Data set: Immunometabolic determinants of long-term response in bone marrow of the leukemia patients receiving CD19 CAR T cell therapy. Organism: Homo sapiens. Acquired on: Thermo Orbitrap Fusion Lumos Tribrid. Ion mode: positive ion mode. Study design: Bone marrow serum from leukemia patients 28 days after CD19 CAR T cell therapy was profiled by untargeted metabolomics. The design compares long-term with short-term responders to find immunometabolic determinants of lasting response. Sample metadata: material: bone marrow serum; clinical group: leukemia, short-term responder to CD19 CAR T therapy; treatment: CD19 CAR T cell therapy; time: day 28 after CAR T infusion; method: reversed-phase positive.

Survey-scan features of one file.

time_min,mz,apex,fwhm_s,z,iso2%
11.15,456.4049,7.0e5,8,-,-
11.15,369.2977,6.5e5,4,-,-
11.15,439.3790,6.3e5,10,-,-
11.16,408.3687,1.6e6,6,-,-
11.16,363.1817,8.7e5,3,-,-
11.16,132.5312,6.9e5,17,-,-
11.17,582.2074,2.4e6,3,1,-
11.17,223.0638,2.2e6,3,-,-
11.17,598.8954,1.8e6,8,-,-
11.17,143.9809,1.6e6,93,-,-
11.17,537.1498,1.2e6,2,-,-
11.17,373.2520,1.1e6,4,-,-
11.17,774.5372,1.0e6,7,-,-
11.17,497.2359,9.0e5,11,-,-
11.17,689.6839,8.3e5,2,-,-
11.17,434.2387,7.7e5,3,-,-
11.17,285.0945,7.0e5,38,-,-
11.17,332.1707,6.8e5,4,-,-
11.17,392.3737,6.4e5,6,-,-
11.18,178.2902,4.3e6,4,-,-
11.18,228.1262,3.0e6,3,-,-
11.18,379.2822,2.0e6,3,-,-
11.18,248.0590,1.7e6,3,-,-
11.18,339.2893,1.6e6,3,-,-
11.18,195.1226,1.3e6,33,-,-
11.18,413.2185,1.3e6,6,-,-
11.18,680.4788,8.1e5,3,-,-
11.18,727.7070,7.4e5,5,-,-
11.18,120.0255,6.7e5,12,-,-
11.19,227.6270,5.0e6,3,-,-
11.19,265.2527,4.9e6,3,1,-
11.19,563.9060,4.1e6,2,2,-
11.19,338.1575,2.9e6,4,-,-
11.19,414.2179,2.9e6,3,-,-
11.19,248.1400,1.8e6,2,-,-
11.19,228.6248,1.6e6,4,-,-
11.19,776.5413,1.5e6,3,2,-
11.19,112.5195,1.4e6,5,-,-
11.19,396.1994,1.3e6,5,-,-
11.19,745.5169,1.0e6,6,-,-
11.19,537.4140,9.3e5,4,-,-
11.19,844.5828,8.6e5,5,-,-
11.19,776.0392,8.3e5,4,-,-
11.19,253.1046,1.3e6,5,-,-
11.19,885.4933,8.8e5,14,-,-
11.19,116.9719,8.8e5,36,-,-
11.19,779.5394,7.8e5,4,-,-
11.19,718.7015,6.3e5,2,-,-
11.20,178.2868,2.9e6,4,-,-
11.20,793.5558,8.0e5,7,-,-
11.20,882.6087,7.6e5,10,-,-
11.21,758.3719,7.4e5,7,-,-
11.21,102.5085,7.0e5,32,-,-
11.22,514.2411,4.0e6,3,1,-
11.22,535.2520,1.4e6,3,-,-
11.22,460.2036,1.1e6,8,-,-
11.22,727.5076,7.0e5,8,-,-
11.22,796.5860,7.0e5,7,-,-
11.23,503.4094,2.5e6,3,1,-
11.23,539.4307,2.0e6,3,-,-
11.23,596.3498,1.7e6,4,-,-
11.23,112.5194,1.6e6,3,-,-
11.23,556.4575,9.8e5,6,-,-
11.23,391.3573,9.3e5,4,-,-
11.23,584.4896,7.5e5,4,-,-
11.24,186.9811,5.2e6,51,-,-
11.24,140.9957,3.3e6,45,-,-
11.24,101.5087,2.2e6,51,-,-
11.24,226.1804,1.7e6,3,-,-
11.24,209.1536,1.3e6,4,-,-
11.24,595.3500,1.1e6,4,-,-
11.24,794.9518,6.8e5,5,-,-
11.24,191.1431,6.5e5,2,-,-
11.25,491.3710,2.4e6,6,1,-
11.25,433.3676,1.7e6,4,-,-
11.25,131.5335,1.4e6,54,-,-
11.25,526.3069,1.3e6,5,-,-
11.25,565.3715,8.1e5,4,-,-
11.26,525.3073,1.1e6,3,-,-
11.26,415.3575,1.0e6,3,-,-
11.26,598.3644,9.4e5,3,-,-
11.26,285.0946,9.0e5,18,-,-
11.26,739.3162,8.1e5,4,-,-
11.26,786.3464,8.0e5,5,-,-
11.27,111.5218,3.3e6,9,-,-
11.27,143.9590,2.2e6,33,-,-
11.27,145.9544,1.1e6,28,-,-
11.27,557.4576,8.6e5,11,-,-
11.27,541.4479,7.4e5,4,-,-
11.28,178.2899,2.3e6,2,-,-
11.28,142.9912,1.3e6,49,-,-
11.28,112.5194,1.1e6,4,-,-
11.28,575.2558,9.1e5,24,-,-
11.28,824.5749,7.0e5,5,-,-
11.28,430.3167,6.5e5,6,-,-
11.30,350.3263,6.8e5,16,-,-
11.31,228.1960,2.3e6,4,-,-
11.31,835.6039,8.3e5,10,-,-
11.31,370.2218,6.3e5,5,-,-
11.32,244.1908,1.2e6,3,-,-
11.32,391.2524,6.3e5,5,-,-
11.33,377.1666,1.2e6,32,-,-
11.34,454.4259,9.7e5,2,-,-
11.34,537.4133,9.6e5,5,-,-
11.34,721.5069,9.6e5,4,-,-
11.34,167.1066,7.4e5,17,-,-
11.35,178.2885,4.3e6,2,-,-
11.35,469.3887,3.4e6,3,-,-
11.35,459.2662,2.4e6,3,1,-
11.35,137.0961,1.9e6,33,-,-
11.35,504.3198,1.7e6,6,-,-
11.35,288.1808,1.1e6,30,-,-
11.35,115.0753,9.0e5,25,-,-
11.35,436.2542,8.7e5,23,-,-
11.35,744.5552,7.5e5,20,-,-
11.35,759.5313,7.1e5,9,-,-
11.36,217.1048,1.4e6,11,-,-
11.36,491.3710,3.0e6,3,-,-
11.36,476.2855,1.7e6,28,-,-
11.36,316.2120,1.5e6,23,-,-
11.36,519.4036,1.5e6,4,-,-
11.36,593.4775,1.1e6,8,-,-
11.36,421.2203,1.1e6,9,-,-
11.36,488.3219,9.9e5,18,-,-
11.36,355.1732,9.6e5,9,-,-
11.36,101.0116,9.3e5,10,-,-
11.36,188.9786,8.8e5,37,-,-
11.36,319.1947,8.7e5,15,-,-
11.36,484.2549,8.7e5,31,-,-
11.36,279.1205,8.5e5,14,-,-
11.36,847.5830,8.1e5,5,-,-
11.36,400.2695,7.7e5,24,-,-
11.36,402.2852,7.7e5,22,-,-
11.36,514.4470,7.6e5,7,-,-
11.36,313.1637,7.4e5,8,-,-
11.36,185.9888,7.1e5,32,-,-
11.36,482.4047,7.0e5,12,-,-
11.36,420.2229,6.6e5,5,-,-
11.37,395.2205,4.2e6,3,1,48
11.37,323.1467,2.5e6,9,-,-
11.37,309.1312,1.6e6,8,-,-
11.37,490.3016,1.4e6,12,-,-
11.37,758.3719,1.4e6,3,-,-
11.37,475.3764,1.4e6,7,-,-
11.37,351.1780,1.4e6,10,-,-
11.37,339.1415,1.3e6,8,-,-
11.37,458.2753,1.3e6,18,-,-
11.37,455.2256,1.3e6,8,-,-
11.37,311.1469,1.3e6,10,-,-
11.37,409.1836,1.3e6,9,-,-
11.37,320.2070,1.1e6,24,-,-
11.37,498.4518,1.1e6,7,-,-
11.37,434.2386,1.1e6,18,-,-
11.37,365.1936,1.1e6,10,-,-
11.37,325.1628,1.0e6,10,-,-
11.37,369.1520,1.0e6,7,-,-
11.37,430.2437,1.0e6,14,-,-
11.37,483.2565,1.0e6,18,-,-
11.37,348.2381,9.3e5,16,-,-
11.37,472.2907,9.0e5,20,-,-
11.37,297.1315,8.6e5,7,-,-
11.37,610.5041,8.5e5,10,-,-
11.37,177.1274,8.2e5,16,-,-
11.37,502.3013,8.0e5,26,-,-
11.37,515.3707,7.8e5,4,-,-
11.37,323.1844,7.5e5,9,-,-
11.37,386.2174,7.5e5,40,-,-
11.37,381.1520,7.3e5,10,-,-
11.37,159.1168,6.2e5,11,-,-
11.38,388.2331,1.9e6,30,-,-
11.38,453.2096,1.3e6,9,-,-
11.38,488.2855,9.5e5,27,-,-
11.38,413.2155,7.5e5,12,-,-
11.38,407.2045,7.2e5,6,-,-
11.38,363.2206,6.7e5,8,-,-
11.38,406.2801,6.6e5,14,-,-
11.38,121.0648,6.3e5,15,-,-
11.39,178.2882,4.1e6,3,-,-
11.39,474.3063,1.1e6,36,-,-
11.39,267.1591,9.4e5,47,-,-
11.39,481.2778,8.2e5,7,-,-
11.39,506.3323,8.1e5,26,-,-
11.39,269.1382,7.8e5,18,-,-
11.39,446.2386,7.6e5,16,-,-
11.39,362.2538,6.8e5,28,-,-
11.39,564.3379,6.5e5,7,-,-
11.40,575.4670,1.4e6,8,-,-
11.40,386.2538,9.7e5,60,-,-
11.40,109.0648,8.6e5,48,-,-
11.40,476.3218,7.2e5,23,-,-
11.40,638.5358,7.0e5,3,-,-
11.40,239.1279,6.9e5,23,-,-
11.40,379.2108,6.6e5,10,-,-
11.41,118.0651,1.7e6,41,-,-
11.41,463.3764,8.3e5,3,-,-
11.41,499.2519,7.5e5,12,-,-
11.41,136.0215,7.5e5,51,-,-
11.41,333.2102,6.8e5,13,-,-
11.41,372.2744,6.5e5,14,-,-
11.42,482.3242,4.0e6,14,-,-
11.42,415.3421,1.9e6,3,-,-
11.42,446.2751,1.8e6,27,-,-
11.42,535.3973,1.7e6,3,-,-
11.42,402.2488,1.7e6,33,-,-
11.42,397.1834,1.6e6,8,-,-
11.42,338.3418,1.5e6,4,-,-
11.42,364.2330,1.4e6,20,-,-
11.42,441.2098,1.1e6,8,-,-
11.42,497.2726,1.0e6,9,-,-
11.42,481.2413,9.4e5,9,-,-
11.42,341.1949,8.9e5,12,-,-
11.42,165.1134,8.4e5,10,-,-
11.42,532.3119,8.3e5,32,-,-
11.42,591.4605,8.0e5,8,-,-
11.42,400.2332,7.6e5,32,-,-
11.42,135.1168,7.5e5,35,-,-
11.42,523.2884,7.1e5,6,-,-
11.42,372.2016,6.9e5,16,-,-
11.42,430.3163,6.7e5,4,-,-
11.42,307.1519,6.6e5,6,-,-
11.42,299.1479,6.6e5,7,-,-
11.42,576.3377,6.4e5,8,-,-
11.43,473.2815,3.5e6,3,1,-
11.43,420.2595,2.6e6,25,-,-
11.43,353.1572,2.6e6,8,-,-
11.43,518.3387,1.8e6,3,-,-
11.43,295.1156,1.7e6,10,-,-
11.43,374.2173,1.7e6,20,-,-
11.43,439.2305,1.7e6,8,-,-
11.43,478.3011,1.6e6,12,-,-
11.43,337.1625,1.6e6,8,-,-
11.43,406.3295,1.5e6,3,-,-
11.43,314.1965,1.5e6,24,-,-
11.43,348.2017,1.5e6,32,-,-
11.43,304.1758,1.4e6,23,-,-
11.43,395.1677,1.2e6,7,-,-
11.43,341.1575,1.2e6,9,-,-
11.43,344.2432,1.1e6,23,-,-
11.43,495.2577,1.1e6,9,-,-
11.43,766.5372,1.1e6,36,-,-
11.43,635.4853,9.9e5,6,-,-
11.43,460.2539,9.8e5,18,-,-
11.43,724.3635,9.8e5,2,-,-
11.43,477.3932,9.4e5,7,-,-
11.43,444.2594,8.9e5,33,-,-
11.43,353.1945,8.4e5,15,-,-
11.43,133.1011,8.3e5,21,-,-
11.43,793.5557,8.2e5,5,-,-
11.43,283.1539,7.9e5,25,-,-
11.43,838.5806,7.3e5,4,-,-
11.43,518.2964,6.7e5,24,-,-
11.43,321.1310,6.6e5,3,-,-
11.43,147.0804,6.4e5,7,-,-
11.44,380.2094,5.6e6,4,1,41
11.44,830.5666,4.2e6,5,1,-
11.44,828.5513,4.2e6,3,1,-
11.44,404.2644,3.9e6,20,1,-
11.44,615.4596,3.8e6,7,1,-
11.44,390.2488,3.2e6,32,1,-
11.44,778.5360,2.4e6,3,1,-
11.44,381.1885,2.3e6,10,-,-
11.44,434.2749,2.2e6,14,1,-
11.44,518.3217,2.0e6,3,-,-
11.44,517.3866,2.0e6,3,-,-
11.44,462.3064,1.9e6,15,-,-
11.44,169.0859,1.9e6,33,-,-
11.44,432.2593,1.8e6,19,-,-
11.44,367.1727,1.8e6,9,-,-
11.44,411.1993,1.7e6,9,-,-
11.44,360.2018,1.7e6,23,-,-
11.44,404.2281,1.6e6,19,-,-
11.44,462.2700,1.6e6,16,-,-
11.44,372.2381,1.4e6,15,-,-
11.44,274.1649,1.4e6,30,-,-
11.44,523.4358,1.3e6,3,-,-
11.44,589.4447,1.3e6,3,-,-
11.44,437.2149,1.3e6,9,-,-
11.44,998.2880,1.2e6,16,-,-
11.44,369.1890,1.1e6,10,-,-
11.44,390.2124,1.1e6,20,-,-
11.44,633.4701,1.1e6,4,-,-
11.44,378.2487,1.1e6,14,-,-
11.44,339.1800,1.1e6,9,-,-
11.44,439.1940,1.1e6,7,-,-
11.44,350.2174,1.0e6,13,-,-
11.44,503.4090,1.0e6,7,-,-
11.44,392.2645,1.0e6,20,-,-
11.44,425.1785,9.8e5,6,-,-
11.44,446.3115,9.2e5,19,-,-
11.44,802.5366,9.2e5,3,-,-
11.44,731.5027,9.2e5,10,-,-
11.44,402.2123,9.0e5,11,-,-
11.44,123.1168,8.9e5,32,-,-
11.44,367.2098,8.9e5,8,-,-
11.44,346.1859,8.4e5,16,-,-
11.44,416.2283,8.3e5,18,-,-
11.44,399.1994,8.3e5,10,-,-
11.44,376.1966,8.2e5,18,-,-
11.44,414.2489,8.0e5,21,-,-
11.44,332.1704,8.0e5,15,-,-
11.44,325.1260,7.6e5,6,-,-
11.44,126.1365,7.2e5,17,-,-
11.44,780.1445,6.9e5,14,-,-
11.44,393.1887,6.8e5,10,-,-
11.44,306.1914,6.7e5,11,-,-
11.44,505.4248,6.6e5,2,-,-
11.45,346.2224,4.3e6,30,-,-
11.45,376.2330,3.9e6,23,1,-
11.45,332.2069,3.3e6,25,-,-
11.45,360.2381,3.2e6,24,-,-
11.45,679.4395,2.8e6,3,-,-
11.45,448.2907,2.2e6,18,-,-
11.45,406.2438,2.2e6,30,-,-
11.45,278.1387,2.2e6,29,-,-
11.45,617.4749,1.9e6,4,-,-
11.45,577.4825,1.9e6,7,1,-
11.45,334.1862,1.8e6,7,-,-
11.45,495.4045,1.7e6,4,-,-
11.45,416.2646,1.7e6,25,-,-
11.45,383.2049,1.6e6,10,-,-
11.45,464.2851,1.6e6,19,-,-
11.45,448.2543,1.5e6,28,-,-
11.45,395.2046,1.3e6,9,-,-
11.45,334.2226,1.3e6,28,-,-
11.45,423.1993,1.3e6,9,-,-
11.45,316.1756,1.2e6,15,-,-
11.45,330.1913,1.2e6,30,-,-
11.45,383.1677,1.1e6,8,-,-
11.45,365.1570,1.1e6,10,-,-
11.45,467.2254,1.1e6,15,-,-
11.45,272.1494,1.1e6,24,-,-
11.45,111.0804,1.1e6,32,-,-
11.45,1000.2874,1.0e6,16,1,-
11.45,490.2805,1.0e6,10,-,-
11.45,328.2118,1.0e6,20,-,-
11.45,451.2306,1.0e6,11,-,-
11.45,497.2362,9.9e5,10,-,-
11.45,379.1728,9.8e5,10,-,-
11.45,450.2699,9.8e5,15,-,-
11.45,674.4822,9.7e5,4,-,-
11.45,534.3275,9.3e5,20,-,-
11.45,469.2406,9.3e5,8,-,-
11.45,351.1416,9.3e5,7,-,-
11.45,423.2361,9.0e5,15,-,-
11.45,441.2466,9.0e5,11,-,-
11.45,325.2009,8.7e5,19,-,-
11.45,467.2618,8.6e5,13,-,-
11.45,483.2200,8.4e5,8,-,-
11.45,492.2806,8.4e5,24,-,-
11.45,465.2460,8.4e5,9,-,-
11.45,511.2512,8.2e5,9,-,-
11.45,502.3377,7.9e5,18,-,-
11.45,492.3172,7.9e5,14,-,-
11.45,385.1838,7.7e5,12,-,-
11.45,174.9568,7.4e5,16,-,-
11.45,451.1938,7.3e5,3,-,-
11.45,270.1030,7.2e5,6,-,-
11.45,421.3679,6.6e5,8,-,-
11.45,352.2330,6.6e5,19,-,-
11.45,504.2806,6.6e5,14,-,-
11.45,329.1575,6.4e5,11,-,-
11.46,318.1913,4.0e6,32,-,-
11.46,362.2174,2.8e6,31,-,-
11.46,290.1602,1.8e6,36,-,-
11.46,425.2150,1.5e6,9,-,-
11.46,409.2201,1.2e6,11,-,-
11.46,483.3278,1.2e6,14,-,-
11.46,430.2801,1.1e6,24,-,-
11.46,266.1656,1.1e6,11,-,-
11.46,153.0910,8.7e5,45,-,-
11.46,327.1792,7.6e5,16,-,-
11.46,399.2368,6.7e5,4,-,-
11.46,437.2519,6.7e5,4,-,-
11.46,421.2619,6.3e5,18,-,-
11.47,302.1965,2.3e6,32,-,-
11.47,388.2697,1.7e6,29,-,-
11.47,418.2802,1.5e6,28,-,-
11.47,294.1338,8.9e5,30,-,-
11.47,762.5316,7.4e5,10,-,-
11.48,330.2276,1.5e6,24,-,-
11.48,300.1808,1.4e6,25,-,-
11.48,392.2281,1.3e6,29,-,-
11.48,431.3518,8.2e5,8,-,-
11.48,350.3265,6.9e5,11,-,-
11.50,122.0963,5.5e6,3,-,-
11.51,999.2889,1.2e6,17,-,-
11.51,347.2258,7.9e5,26,-,-
11.51,239.1490,6.5e5,25,-,-
11.52,112.5196,8.1e5,10,-,-
11.52,318.2274,6.7e5,6,-,-
11.52,380.1676,6.7e5,7,-,-
11.52,428.2644,6.2e5,17,-,-
11.52,468.4411,2.2e6,4,1,-
11.52,523.4353,1.1e6,3,-,-
11.52,440.4099,6.3e5,5,-,-
11.53,423.3835,1.6e6,4,-,-
11.53,341.3050,1.5e6,2,-,-
11.53,387.7749,1.5e6,2,-,-
11.53,387.2753,1.1e6,2,-,-
11.53,791.5535,7.6e5,7,-,-
